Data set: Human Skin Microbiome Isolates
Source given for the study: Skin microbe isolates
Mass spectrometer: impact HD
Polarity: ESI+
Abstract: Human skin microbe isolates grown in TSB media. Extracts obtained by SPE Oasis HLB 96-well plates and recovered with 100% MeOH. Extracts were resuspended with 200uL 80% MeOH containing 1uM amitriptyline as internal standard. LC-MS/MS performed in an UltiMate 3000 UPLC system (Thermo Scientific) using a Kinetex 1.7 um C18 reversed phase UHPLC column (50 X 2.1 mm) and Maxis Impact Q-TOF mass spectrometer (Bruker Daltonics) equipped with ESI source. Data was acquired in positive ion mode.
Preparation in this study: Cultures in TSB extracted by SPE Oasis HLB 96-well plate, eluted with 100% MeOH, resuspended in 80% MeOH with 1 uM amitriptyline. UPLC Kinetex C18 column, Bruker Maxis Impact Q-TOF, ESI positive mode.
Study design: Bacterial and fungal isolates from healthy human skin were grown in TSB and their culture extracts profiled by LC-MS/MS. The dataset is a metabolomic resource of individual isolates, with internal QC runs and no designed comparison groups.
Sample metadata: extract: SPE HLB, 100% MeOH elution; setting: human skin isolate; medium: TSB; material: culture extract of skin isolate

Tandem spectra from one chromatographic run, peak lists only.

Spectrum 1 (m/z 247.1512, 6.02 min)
98.0320|0.062, 120.0542|0.136, 124.0609|1.000, 125.0610|0.066, 148.0636|0.267, 154.0531|0.067, 165.0889|0.052

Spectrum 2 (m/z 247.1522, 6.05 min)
107.0322|0.072, 120.0546|0.118, 124.0610|1.000, 125.0631|0.055, 148.0630|0.250, 154.0515|0.105, 165.0917|0.073

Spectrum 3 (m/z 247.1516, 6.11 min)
107.0309|0.073, 120.0551|0.117, 124.0607|1.000, 148.0637|0.273, 154.0533|0.050, 165.0931|0.104

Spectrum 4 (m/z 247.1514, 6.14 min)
83.0301|0.048, 107.0335|0.092, 120.0536|0.139, 124.0609|1.000, 125.0646|0.049, 148.0639|0.316, 154.0490|0.057, 165.0923|0.103

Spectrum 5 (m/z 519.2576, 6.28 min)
137.0358|0.034, 519.2581|1.000

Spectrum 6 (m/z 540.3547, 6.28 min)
200.9319|0.057, 256.2492|0.245, 282.2646|0.154, 284.2854|0.158, 311.2859|0.112, 312.2913|0.096, 497.2735|0.262, 537.3670|0.049, 540.3521|1.000

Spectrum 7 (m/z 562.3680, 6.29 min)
89.0317|0.040, 518.3419|0.055, 559.1335|0.077, 559.4258|0.113, 559.5132|0.387, 560.1317|0.089, 560.4222|0.045, 560.5123|0.163, 562.3647|1.000

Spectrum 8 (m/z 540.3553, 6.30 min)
256.2501|0.060, 281.2845|0.048, 282.2667|0.122, 283.2559|0.096, 284.2813|0.106, 311.2845|0.127, 441.2146|0.043, 497.2731|0.185, 498.2791|0.069, 540.3538|1.000

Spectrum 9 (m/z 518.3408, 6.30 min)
128.9270|0.066, 172.9604|0.072, 301.2011|0.073, 515.3920|0.114, 516.3926|0.045, 518.3416|1.000

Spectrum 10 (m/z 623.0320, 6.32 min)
331.9441|0.153, 393.9641|0.237, 413.9707|0.195, 415.9655|0.133, 455.9832|0.238, 475.9893|0.234, 477.9842|0.398, 540.0038|1.000, 558.0153|0.319, 623.0317|0.842

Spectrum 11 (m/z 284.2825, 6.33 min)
69.0348|0.055, 74.0262|0.061, 88.0453|0.141, 102.0611|0.093, 116.0789|0.091, 130.0985|0.060, 284.2840|1.000

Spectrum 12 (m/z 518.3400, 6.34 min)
123.0159|0.167, 381.2927|0.144, 515.3839|0.179, 516.3675|0.155, 518.3398|1.000

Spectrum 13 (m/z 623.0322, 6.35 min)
331.9457|0.147, 393.9640|0.260, 413.9707|0.198, 415.9668|0.149, 455.9833|0.231, 475.9894|0.236, 477.9847|0.433, 540.0039|1.000, 558.0154|0.356, 623.0312|0.841

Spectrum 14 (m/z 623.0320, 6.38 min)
331.9435|0.124, 393.9641|0.247, 413.9712|0.160, 415.9684|0.123, 455.9821|0.239, 475.9900|0.255, 477.9859|0.407, 540.0039|1.000, 558.0157|0.359, 623.0319|0.871

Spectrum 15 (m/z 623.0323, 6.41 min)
331.9435|0.198, 393.9634|0.351, 413.9702|0.219, 415.9658|0.184, 455.9824|0.295, 475.9901|0.319, 477.9858|0.461, 540.0041|1.000, 558.0155|0.369, 623.0323|0.565

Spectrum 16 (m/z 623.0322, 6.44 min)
331.9437|0.176, 393.9635|0.290, 413.9695|0.192, 415.9662|0.180, 455.9828|0.216, 475.9893|0.275, 477.9861|0.434, 540.0032|1.000, 558.0145|0.316, 623.0322|0.877

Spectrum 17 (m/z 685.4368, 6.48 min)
685.4370|1.000

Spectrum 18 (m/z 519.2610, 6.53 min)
172.9592|0.045, 184.8677|0.112, 517.3664|0.052, 519.2582|1.000

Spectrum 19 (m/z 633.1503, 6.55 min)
195.0789|0.028, 214.9494|0.041, 223.0457|0.028, 252.8612|0.040, 355.0580|0.039, 357.0609|0.039, 633.1487|1.000

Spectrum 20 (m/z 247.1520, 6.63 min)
83.0279|0.047, 107.0319|0.111, 120.0544|0.086, 124.0610|1.000, 148.0636|0.262, 165.0931|0.104

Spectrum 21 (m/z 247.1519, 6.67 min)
107.0325|0.053, 124.0608|1.000, 125.0630|0.054, 148.0629|0.191, 165.0917|0.111, 189.0927|0.043

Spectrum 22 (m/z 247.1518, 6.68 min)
107.0334|0.119, 120.0544|0.056, 124.0615|1.000, 125.0648|0.043, 148.0635|0.264, 165.0905|0.083

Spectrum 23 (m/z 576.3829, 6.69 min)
133.0604|0.017, 144.0510|0.011, 184.8685|0.011, 413.2788|0.010, 519.2596|0.035, 532.3563|0.010, 551.8954|0.010, 573.4218|0.014, 576.3839|1.000

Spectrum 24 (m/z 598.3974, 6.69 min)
214.9455|0.012, 240.9458|0.012, 266.8812|0.013, 519.2596|0.040, 520.2618|0.029, 554.3225|0.012, 554.3727|0.017, 554.8773|0.012, 595.3764|0.022, 598.3956|1.000

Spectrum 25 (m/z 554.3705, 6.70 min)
123.0153|0.013, 184.8692|0.026, 186.9759|0.013, 214.9490|0.018, 240.9450|0.010, 551.3129|0.015, 551.5524|0.010, 551.6313|0.098, 552.6326|0.029, 554.3680|1.000

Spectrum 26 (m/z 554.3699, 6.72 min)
184.8721|0.021, 200.9342|0.034, 214.9495|0.021, 240.9506|0.013, 242.8318|0.016, 413.2597|0.015, 550.6195|0.015, 551.6277|0.127, 552.6295|0.021, 554.3688|1.000

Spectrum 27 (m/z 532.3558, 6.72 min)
184.8674|0.030, 186.9701|0.016, 252.8658|0.020, 282.2651|0.024, 363.1628|0.018, 377.1779|0.023, 495.2941|0.076, 496.2949|0.019, 529.4218|0.016, 532.3555|1.000

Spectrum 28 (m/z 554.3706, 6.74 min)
172.9591|0.021, 184.8687|0.044, 200.9357|0.017, 413.2559|0.043, 488.3311|0.020, 510.8409|0.019, 551.3372|0.024, 551.6259|0.162, 552.6330|0.030, 554.3690|1.000

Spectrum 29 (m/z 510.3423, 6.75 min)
104.9638|0.031, 172.9579|0.032, 184.8691|0.036, 242.8286|0.031, 256.2502|0.125, 267.1011|0.021, 283.2520|0.031, 507.3246|0.034, 510.3413|1.000

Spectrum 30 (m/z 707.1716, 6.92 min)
184.8701|0.044, 214.9511|0.035, 225.0218|0.022, 357.0607|0.046, 495.2711|0.070, 551.3210|0.031, 607.3856|0.058, 663.4538|0.027, 705.4977|0.022, 707.1711|1.000
